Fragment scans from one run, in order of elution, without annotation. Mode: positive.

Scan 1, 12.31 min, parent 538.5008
Very strong, above 60% of base peak: m/z 286.2848 / 451.4865
Strong, 25-60%: m/z 206.8847 / 207.0338 / 285.2849 / 307.9946 / 312.9308 / 344.9745 / 347.1393 / 356.9180 / 359.2374 / 366.8525 / 372.2767 / 392.0252 / 411.3295 / 413.1674 / 484.2312 / 498.4909

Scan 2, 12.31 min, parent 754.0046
Very strong, above 60% of base peak: m/z 711.9553
Strong, 25-60%: m/z 713.9510
Medium, 5-25%: m/z 712.9594 / 714.9568
Weak, below 5%: m/z 227.1717 / 306.1554 / 345.9509 / 467.7645 / 467.9182 / 476.2588 / 556.8495 / 579.9427 / 581.0220 / 597.9496 / 613.6446 / 644.0676 / 687.0361 / 695.9788

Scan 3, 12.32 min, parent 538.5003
Very strong, above 60% of base peak: m/z 395.4879
Strong, 25-60%: m/z 243.2305 / 257.2117 / 285.2733 / 344.9724 / 389.8087 / 409.2596 / 417.1585 / 420.2101 / 433.2617 / 451.3078 / 451.4900 / 453.9436 / 467.7449 / 474.7458 / 475.1056 / 502.8222 / 519.3567

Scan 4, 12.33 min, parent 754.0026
Very strong, above 60% of base peak: m/z 711.9579
Strong, 25-60%: m/z 713.9507
Medium, 5-25%: m/z 579.9379 / 712.9607 / 714.9615
Weak, below 5%: m/z 230.8814 / 316.7992 / 355.9023 / 509.6656 / 547.3075 / 552.7367 / 559.9335 / 568.3859 / 584.8917 / 608.7398 / 610.7329 / 669.9368 / 724.7229

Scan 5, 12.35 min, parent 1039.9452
Very strong, above 60% of base peak: m/z 1021.9434 / 1039.9506
Strong, 25-60%: m/z 882.0024 / 922.0106 / 977.9453 / 995.9518 / 1006.0004 / 1022.9170
Medium, 5-25%: m/z 299.0858 / 303.8440 / 305.8947 / 453.2952 / 486.2388 / 494.9800 / 632.2122 / 704.1322 / 863.9302 / 978.9607

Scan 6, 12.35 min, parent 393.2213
Very strong, above 60% of base peak: m/z 309.1529 / 311.1705 / 327.1614 / 329.1770 / 347.1852
Strong, 25-60%: m/z 307.1341 / 310.1541 / 328.1635 / 345.1949 / 365.2009
Medium, 5-25%: m/z 257.0823 / 281.0944 / 295.1184 / 312.1753 / 328.7729 / 329.9707 / 333.1524 / 366.2046

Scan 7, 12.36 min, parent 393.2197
Very strong, above 60% of base peak: m/z 327.1621 / 347.1862
Strong, 25-60%: m/z 307.1362 / 309.1529 / 311.1637 / 328.1650 / 329.1778
Medium, 5-25%: m/z 185.0179 / 193.0648 / 213.0291 / 233.1020 / 264.9304 / 297.1243 / 310.1565 / 325.1490 / 330.1804 / 348.1888 / 365.1974

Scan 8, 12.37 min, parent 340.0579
Very strong, above 60% of base peak: m/z 340.0569
Medium, 5-25%: m/z 165.0122 / 183.0755 / 197.0428 / 203.0357 / 217.0518 / 217.8647 / 219.0330 / 225.0398 / 228.8957 / 255.8581 / 262.8317 / 264.2811 / 277.1076 / 310.8577 / 316.8915 / 321.2141 / 331.2122

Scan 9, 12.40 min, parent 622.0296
Very strong, above 60% of base peak: m/z 622.0313
Strong, 25-60%: m/z 540.0023
Medium, 5-25%: m/z 229.0780 / 236.8706 / 249.9023 / 270.0079 / 279.0178 / 281.1158 / 312.8413 / 364.8519 / 393.7604 / 415.4301 / 425.1909 / 426.3317 / 451.7223 / 475.9951 / 477.9785 / 558.0215

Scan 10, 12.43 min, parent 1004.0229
Very strong, above 60% of base peak: m/z 943.9887
Strong, 25-60%: m/z 922.0121 / 944.9987 / 1001.9811
Medium, 5-25%: m/z 304.9428 / 386.2193 / 460.9799 / 463.8202 / 490.4095 / 507.7658 / 536.4919 / 737.9089 / 746.9712 / 756.1104 / 773.8517 / 820.7726 / 826.7899 / 922.9951

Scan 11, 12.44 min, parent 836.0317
Very strong, above 60% of base peak: m/z 808.0013
Strong, 25-60%: m/z 836.0300
Medium, 5-25%: m/z 239.0930 / 245.0798 / 283.0484 / 313.0052 / 325.0885 / 356.0677 / 366.3785 / 560.6812 / 566.3731 / 615.9805 / 623.6822 / 635.7224 / 646.8696 / 655.2082 / 750.3069 / 809.0038

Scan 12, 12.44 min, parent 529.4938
Very strong, above 60% of base peak: m/z 395.4856
Strong, 25-60%: m/z 211.1420 / 235.1483 / 321.9807 / 356.1769 / 357.2063 / 363.7970 / 368.4441 / 393.0098 / 394.9688 / 408.9054 / 438.9156 / 442.2816 / 444.9578 / 451.5008 / 451.8175 / 453.9989 / 489.4840

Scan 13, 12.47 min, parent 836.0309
Very strong, above 60% of base peak: m/z 807.9962 / 836.0241
Medium, 5-25%: m/z 239.0952 / 299.0600 / 301.1440 / 313.3816 / 505.1357 / 577.0321 / 594.3837 / 650.2021 / 651.8170 / 655.9833 / 671.6765 / 704.8377 / 757.2062 / 808.0630 / 809.0189 / 810.0074

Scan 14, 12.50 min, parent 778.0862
Very strong, above 60% of base peak: m/z 693.9902
Medium, 5-25%: m/z 220.0294 / 391.0467 / 404.0353 / 425.8779 / 442.3829 / 474.1764 / 491.0191 / 500.9672 / 507.6920 / 550.1347 / 558.9733 / 561.9746 / 576.9882 / 591.2993 / 600.7230 / 695.0000 / 733.9764

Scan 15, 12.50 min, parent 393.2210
Very strong, above 60% of base peak: m/z 327.1603 / 347.1846
Strong, 25-60%: m/z 288.9366 / 309.1472 / 365.2036
Medium, 5-25%: m/z 225.0558 / 232.8829 / 239.0716 / 249.0685 / 261.1291 / 280.9692 / 282.9246 / 291.9680 / 307.1375 / 311.1734 / 316.2892 / 329.1808 / 366.1939

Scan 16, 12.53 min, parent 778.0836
Very strong, above 60% of base peak: m/z 693.9946
Strong, 25-60%: m/z 694.9913
Medium, 5-25%: m/z 223.9834 / 257.8835 / 373.1109 / 379.0919 / 380.9174 / 398.7775 / 473.9152 / 483.4788 / 541.2784 / 541.9737 / 549.4578 / 554.8337 / 563.7782 / 564.6436 / 583.8580 / 682.3530

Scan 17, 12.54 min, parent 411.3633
Very strong, above 60% of base peak: m/z 411.3587
Medium, 5-25%: m/z 199.9559 / 204.0099 / 215.1434 / 216.9453 / 225.1624 / 227.1408 / 233.0717 / 237.0595 / 271.0994 / 286.9799 / 309.1547 / 312.8140 / 347.1862 / 353.3210 / 356.0523 / 393.3436 / 409.3515

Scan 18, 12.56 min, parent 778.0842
Very strong, above 60% of base peak: m/z 693.9898
Medium, 5-25%: m/z 217.0851 / 229.0701 / 429.9746 / 430.0852 / 444.9761 / 495.1343 / 507.7034 / 553.7841 / 561.9800 / 607.1057 / 624.7665 / 630.5145 / 660.8414 / 662.7980 / 694.9965 / 721.1358 / 731.9675

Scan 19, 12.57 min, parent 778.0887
Very strong, above 60% of base peak: m/z 693.9903
Medium, 5-25%: m/z 200.9824 / 311.3141 / 329.0002 / 341.0142 / 404.8347 / 426.0678 / 455.0587 / 473.9579 / 544.0381 / 561.9872 / 578.7363 / 684.1157 / 694.3318 / 694.9869 / 695.9899 / 734.0118 / 747.9445

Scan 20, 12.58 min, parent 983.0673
Very strong, above 60% of base peak: m/z 922.0074
Medium, 5-25%: m/z 239.9469 / 359.4400 / 365.0028 / 460.7182 / 512.0267 / 526.5093 / 632.0590 / 635.0319 / 683.1180 / 765.9996 / 766.1343 / 808.6460 / 902.0217 / 923.0161 / 944.0031 / 946.0145 / 979.9922

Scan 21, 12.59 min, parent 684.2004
Very strong, above 60% of base peak: m/z 597.9423
Strong, 25-60%: m/z 598.9513 / 599.9424
Medium, 5-25%: m/z 227.0385 / 242.0880 / 299.0676 / 314.1165 / 341.0252 / 355.0764 / 359.0240 / 360.0280 / 361.0350 / 362.8320 / 362.9506 / 429.0834 / 447.9086 / 462.1821 / 466.9151

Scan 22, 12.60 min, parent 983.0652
Very strong, above 60% of base peak: m/z 922.0068
Medium, 5-25%: m/z 447.9224 / 493.0034 / 578.8083 / 617.5297 / 657.0134 / 693.6835 / 714.7189 / 723.3983 / 724.1349 / 733.1476 / 755.8398 / 756.7925 / 764.2588 / 801.2346 / 850.8160 / 923.0295 / 943.9866

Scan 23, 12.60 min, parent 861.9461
Very strong, above 60% of base peak: m/z 861.9536
Medium, 5-25%: m/z 450.9290 / 517.0679 / 520.8971 / 539.7543 / 540.8030 / 596.8530 / 607.1682 / 615.2798 / 616.8933 / 626.8423 / 684.7568 / 712.9938 / 729.8648 / 741.5992 / 752.9292 / 767.5801 / 817.5320

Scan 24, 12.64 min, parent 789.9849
Very strong, above 60% of base peak: m/z 747.9268
Strong, 25-60%: m/z 748.9523
Medium, 5-25%: m/z 335.0688 / 371.8868 / 385.0855 / 413.0007 / 460.9437 / 461.8820 / 479.1424 / 516.8636 / 526.7646 / 541.9789 / 543.1907 / 572.9919 / 597.3004 / 604.4083 / 747.8728 / 749.9410

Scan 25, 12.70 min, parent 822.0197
Very strong, above 60% of base peak: m/z 822.0088
Medium, 5-25%: m/z 403.0130 / 453.7793 / 464.4380 / 522.9360 / 535.7706 / 536.6355 / 598.9815 / 602.0320 / 613.4165 / 624.8766 / 660.7444 / 664.7993 / 671.9127 / 689.9870 / 693.9251 / 693.9981 / 752.7945

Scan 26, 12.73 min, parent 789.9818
Very strong, above 60% of base peak: m/z 747.9410
Strong, 25-60%: m/z 749.9294
Medium, 5-25%: m/z 175.9980 / 345.0303 / 442.0090 / 443.0146 / 466.9725 / 495.4135 / 508.8896 / 525.7050 / 535.9555 / 563.8953 / 591.0406 / 594.8659 / 625.8465 / 634.2249 / 749.9659 / 769.8723

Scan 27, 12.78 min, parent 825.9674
Very strong, above 60% of base peak: m/z 825.9663
Weak, below 5%: m/z 357.9069 / 463.6725 / 493.7943 / 570.3347 / 572.3940 / 583.2280 / 616.9234 / 690.0168 / 693.4406 / 693.9558 / 694.9534 / 713.9719 / 722.3609 / 783.9412 / 785.9069 / 786.0271 / 822.0270

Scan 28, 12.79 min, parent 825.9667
Very strong, above 60% of base peak: m/z 825.9667
Medium, 5-25%: m/z 822.0303
Weak, below 5%: m/z 465.9055 / 469.0146 / 526.8942 / 528.0079 / 557.7899 / 581.9300 / 582.9539 / 603.9706 / 605.9798 / 611.2445 / 640.2784 / 731.9280 / 751.8851 / 783.9136 / 785.9047 / 824.2615

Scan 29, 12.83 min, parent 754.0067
Very strong, above 60% of base peak: m/z 711.9550
Strong, 25-60%: m/z 713.9547
Medium, 5-25%: m/z 579.9576 / 712.9546 / 714.9532
Weak, below 5%: m/z 213.1657 / 336.8928 / 372.8726 / 373.0493 / 424.9781 / 464.7729 / 487.9539 / 489.9318 / 504.7760 / 578.9259 / 731.9796 / 750.0539 / 751.9361

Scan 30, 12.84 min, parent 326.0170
Very strong, above 60% of base peak: m/z 285.2788
Medium, 5-25%: m/z 173.0976 / 186.0986 / 192.1794 / 200.9862 / 210.9495 / 211.0662 / 212.0121 / 215.0596 / 215.0983 / 229.2160 / 273.1541 / 284.1068 / 286.2831 / 289.1756 / 291.2118 / 303.2863 / 310.2386

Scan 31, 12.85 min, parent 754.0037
Very strong, above 60% of base peak: m/z 711.9583
Strong, 25-60%: m/z 713.9493
Medium, 5-25%: m/z 712.9603 / 714.9611
Weak, below 5%: m/z 246.9244 / 384.1523 / 446.2796 / 469.0659 / 474.7937 / 517.2528 / 529.2169 / 559.9411 / 579.9250 / 581.0466 / 643.7303 / 681.9625 / 712.6096 / 751.9225

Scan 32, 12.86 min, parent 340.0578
Very strong, above 60% of base peak: m/z 340.0575
Medium, 5-25%: m/z 182.9971 / 197.0542 / 200.1977 / 227.0144 / 227.0384 / 229.0540 / 242.0303 / 255.0750 / 256.2627 / 258.8287 / 270.9724 / 276.9920 / 299.1360 / 326.0192
Weak, below 5%: m/z 188.1132

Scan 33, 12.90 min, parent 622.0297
Very strong, above 60% of base peak: m/z 622.0312
Medium, 5-25%: m/z 186.1555 / 235.0862 / 240.0078 / 297.0803 / 422.0113 / 422.9386 / 477.9824 / 540.0015 / 551.3412 / 558.0278
Weak, below 5%: m/z 239.0971 / 275.0500 / 329.2519 / 350.9907 / 351.9544 / 434.9704 / 452.4330

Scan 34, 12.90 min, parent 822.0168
Very strong, above 60% of base peak: m/z 822.0143
Strong, 25-60%: m/z 693.9518
Medium, 5-25%: m/z 306.0663 / 416.9870 / 437.0071 / 496.4362 / 511.8060 / 528.8417 / 547.6989 / 557.4742 / 561.6600 / 583.7758 / 592.7046 / 594.8758 / 674.2034 / 695.7638 / 738.3455 / 783.9142

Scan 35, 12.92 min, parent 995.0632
Very strong, above 60% of base peak: m/z 922.0109
Medium, 5-25%: m/z 315.1581 / 462.8792 / 498.9590 / 574.8345 / 599.7313 / 625.7952 / 626.7587 / 641.8447 / 658.1479 / 680.7987 / 690.8091 / 727.6036 / 738.0416 / 762.0635 / 774.7723 / 821.6500 / 923.0220

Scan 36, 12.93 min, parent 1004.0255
Very strong, above 60% of base peak: m/z 943.9935
Strong, 25-60%: m/z 922.0151 / 945.0085
Medium, 5-25%: m/z 300.9326 / 313.2026 / 331.8063 / 396.9229 / 424.9895 / 479.9835 / 510.8846 / 701.8478 / 729.7866 / 797.5860 / 829.9345 / 834.4949 / 885.6855 / 890.0873 / 945.9961

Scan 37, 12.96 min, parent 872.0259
Very strong, above 60% of base peak: m/z 829.9905
Medium, 5-25%: m/z 315.9812 / 381.0288 / 403.0838 / 487.0185 / 498.9240 / 539.9829 / 553.7400 / 583.7336 / 626.7006 / 663.9786 / 696.1865 / 715.9818 / 741.9670 / 742.9192 / 797.9023 / 832.7480 / 844.0038

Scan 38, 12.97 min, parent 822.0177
Very strong, above 60% of base peak: m/z 822.0067
Strong, 25-60%: m/z 563.9941 / 783.9625
Medium, 5-25%: m/z 404.0418 / 407.0340 / 507.8876 / 520.7247 / 540.9257 / 573.1012 / 577.7144 / 578.8507 / 600.9644 / 613.8704 / 624.8315 / 631.8754 / 649.4114 / 707.0295 / 725.1904

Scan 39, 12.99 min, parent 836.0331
Very strong, above 60% of base peak: m/z 808.0009 / 836.0272
Strong, 25-60%: m/z 809.0090
Medium, 5-25%: m/z 341.2217 / 385.0190 / 401.0028 / 433.8996 / 477.8471 / 494.9514 / 587.9266 / 606.7921 / 610.0775 / 620.8425 / 641.9694 / 655.9738 / 682.8246 / 751.9614 / 809.9974

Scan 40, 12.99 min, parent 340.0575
Very strong, above 60% of base peak: m/z 340.0564
Strong, 25-60%: m/z 326.0200
Medium, 5-25%: m/z 192.0002 / 198.9621 / 215.1806 / 225.0325 / 225.0560 / 237.8123 / 269.0656 / 314.2534 / 332.2150

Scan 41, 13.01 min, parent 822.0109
Very strong, above 60% of base peak: m/z 822.0176
Medium, 5-25%: m/z 330.7948 / 434.9389 / 451.8604 / 468.8729 / 471.1653 / 511.8369 / 519.9110 / 536.9678 / 557.8649 / 578.8381 / 615.7657 / 622.8865 / 632.6670 / 667.8306 / 677.3645 / 690.0050 / 700.8832

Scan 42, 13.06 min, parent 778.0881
Very strong, above 60% of base peak: m/z 693.9952
Medium, 5-25%: m/z 227.0367 / 388.9191 / 432.0163 / 462.9013 / 489.9765 / 568.8911 / 588.7813 / 603.8345 / 695.0025 / 696.0023 / 697.0350 / 733.0965
Weak, below 5%: m/z 431.9483 / 522.9618 / 530.1074 / 626.8985 / 643.7775

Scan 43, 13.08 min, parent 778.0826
Very strong, above 60% of base peak: m/z 693.9845
Medium, 5-25%: m/z 225.0722 / 239.0928 / 348.8616 / 352.9672 / 354.9182 / 371.0422 / 380.8888 / 414.4799 / 458.0327 / 627.8094 / 654.1058 / 657.3865 / 676.0057 / 693.9234 / 695.0110 / 722.7560 / 775.9801

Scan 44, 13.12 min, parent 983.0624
Very strong, above 60% of base peak: m/z 922.0132
Strong, 25-60%: m/z 923.0098
Medium, 5-25%: m/z 221.0813 / 384.0421 / 473.0228 / 538.9577 / 543.9857 / 628.0027 / 646.4071 / 701.2896 / 707.2870 / 717.7769 / 773.4384 / 785.4253 / 808.7104 / 817.6605 / 897.8690 / 943.9998

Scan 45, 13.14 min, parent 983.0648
Very strong, above 60% of base peak: m/z 922.0111
Strong, 25-60%: m/z 923.0183
Medium, 5-25%: m/z 328.9141 / 340.1423 / 412.9488 / 460.3882 / 565.9696 / 613.7642 / 632.5142 / 654.9564 / 681.7505 / 727.6048 / 740.3929 / 827.7288 / 865.0129 / 923.9863 / 944.9670 / 981.0479

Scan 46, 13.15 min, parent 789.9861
Very strong, above 60% of base peak: m/z 747.9354
Medium, 5-25%: m/z 208.9484 / 399.7718 / 466.7853 / 526.9310 / 531.2823 / 547.1498 / 577.0797 / 579.9206 / 588.7966 / 602.9186 / 640.1846 / 723.6221 / 731.0825 / 740.8162 / 743.4223 / 748.9482 / 749.9525

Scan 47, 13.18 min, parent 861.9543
Very strong, above 60% of base peak: m/z 861.9573
Medium, 5-25%: m/z 322.9825 / 435.0792 / 436.7556 / 498.7101 / 500.8840 / 505.9692 / 513.9530 / 520.9782 / 525.2598 / 528.7612 / 557.7197 / 577.8568 / 611.2599 / 668.1577 / 674.0469 / 729.9237 / 830.3668

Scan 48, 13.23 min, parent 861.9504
Very strong, above 60% of base peak: m/z 861.9451
Medium, 5-25%: m/z 435.9061 / 468.8553 / 468.8900 / 472.9163 / 511.1425 / 513.9602 / 523.6968 / 597.8898 / 599.2874 / 602.2170 / 657.0807 / 750.3135
Weak, below 5%: m/z 430.9865 / 517.9382 / 595.8003 / 605.0877 / 617.2288

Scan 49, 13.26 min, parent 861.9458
Very strong, above 60% of base peak: m/z 861.9482
Medium, 5-25%: m/z 206.0410 / 389.8716 / 508.9741 / 530.8250 / 544.8958 / 546.7194 / 588.7391 / 614.4745 / 643.2829 / 670.7553 / 680.8031 / 689.8420 / 695.7647 / 714.8641 / 765.7495 / 776.1414 / 859.9630

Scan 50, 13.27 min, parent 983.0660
Very strong, above 60% of base peak: m/z 922.0145
Strong, 25-60%: m/z 923.0144 / 943.9975
Medium, 5-25%: m/z 248.9736 / 254.1003 / 323.0464 / 388.4045 / 466.9017 / 546.8568 / 565.9127 / 567.1871 / 627.9471 / 674.3695 / 724.8080 / 760.8663 / 768.7048 / 818.9390 / 858.8341

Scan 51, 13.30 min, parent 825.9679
Very strong, above 60% of base peak: m/z 825.9668
Medium, 5-25%: m/z 693.9472
Weak, below 5%: m/z 378.8317 / 403.0273 / 423.4589 / 445.5445 / 469.9639 / 470.8494 / 524.1014 / 532.8973 / 587.8532 / 593.7700 / 632.8454 / 685.0071 / 754.0815 / 822.0054 / 822.0544 / 824.1400

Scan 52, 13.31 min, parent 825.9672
Very strong, above 60% of base peak: m/z 825.9686
Medium, 5-25%: m/z 822.0182
Weak, below 5%: m/z 263.9367 / 460.8989 / 464.9715 / 481.8409 / 483.9360 / 495.9692 / 496.9113 / 549.9921 / 581.9726 / 633.3136 / 660.0977 / 679.8606 / 693.9715 / 783.9761 / 784.9197 / 823.0215

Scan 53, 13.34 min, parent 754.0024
Very strong, above 60% of base peak: m/z 711.9583
Strong, 25-60%: m/z 713.9512
Medium, 5-25%: m/z 579.9449 / 712.9586
Weak, below 5%: m/z 341.0175 / 345.0270 / 364.9331 / 464.0021 / 539.9262 / 559.9415 / 580.9517 / 620.8072 / 685.6766 / 714.0582 / 714.9796

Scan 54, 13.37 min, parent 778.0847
Very strong, above 60% of base peak: m/z 693.9879
Medium, 5-25%: m/z 248.1356 / 293.0135 / 377.9923 / 395.1978 / 555.7794 / 555.9395 / 585.1124 / 603.8228 / 607.8585 / 694.9932 / 740.5344
Weak, below 5%: m/z 270.8904 / 535.7532 / 551.1066 / 604.9110 / 653.7105 / 689.1516

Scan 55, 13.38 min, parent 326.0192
Very strong, above 60% of base peak: m/z 285.2789
Medium, 5-25%: m/z 173.1582 / 191.1828 / 196.0177 / 201.1851 / 215.1985 / 229.0499 / 236.9944 / 243.2295 / 267.2687 / 268.1508 / 278.1121 / 286.2743 / 293.1801 / 301.0591 / 303.2882 / 304.2997 / 326.0168

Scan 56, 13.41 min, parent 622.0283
Very strong, above 60% of base peak: m/z 622.0272
Medium, 5-25%: m/z 306.9547 / 329.1792 / 387.3854 / 411.1615 / 436.9546 / 474.9706 / 509.0674 / 540.0033 / 558.0308
Weak, below 5%: m/z 248.9179 / 301.1392 / 327.3224 / 369.3619 / 397.9671 / 451.9596 / 537.9946 / 588.9467

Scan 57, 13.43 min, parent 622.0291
Very strong, above 60% of base peak: m/z 622.0208
Medium, 5-25%: m/z 272.9233 / 285.0675 / 289.0216 / 331.9478 / 333.9560 / 387.1143 / 407.0578 / 411.3750 / 418.7881 / 435.9858 / 436.8842 / 477.9981 / 520.0635 / 540.0098 / 544.7911 / 558.0115
Weak, below 5%: m/z 454.9028

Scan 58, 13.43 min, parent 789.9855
Very strong, above 60% of base peak: m/z 747.9380
Medium, 5-25%: m/z 310.9290 / 334.8965 / 367.8333 / 370.7381 / 406.8377 / 423.0746 / 426.4387 / 452.9947 / 490.9971 / 498.0468 / 505.8348 / 517.1040 / 584.0089 / 621.6799 / 661.0922 / 749.9293 / 751.0894

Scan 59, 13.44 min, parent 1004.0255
Very strong, above 60% of base peak: m/z 943.9926
Medium, 5-25%: m/z 165.1994 / 420.8740 / 530.9551 / 540.9559 / 549.7435 / 699.6223 / 710.3865 / 725.1101 / 745.7699 / 766.6028 / 857.6332 / 922.0162 / 943.9102 / 945.0063 / 945.9827 / 964.1703 / 972.2296

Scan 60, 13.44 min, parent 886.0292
Very strong, above 60% of base peak: m/z 843.9877 / 844.9854
Medium, 5-25%: m/z 379.4036 / 440.8389 / 465.8491 / 484.8168 / 579.9341 / 601.4057 / 608.9114 / 645.0798 / 647.3390 / 655.9806 / 661.0967 / 673.2003 / 705.7970 / 799.7153 / 844.0616 / 845.9830

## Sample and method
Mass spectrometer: maXis
Run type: blank
Method: C18 reversed phase, ESI, maXis Q-TOF
Data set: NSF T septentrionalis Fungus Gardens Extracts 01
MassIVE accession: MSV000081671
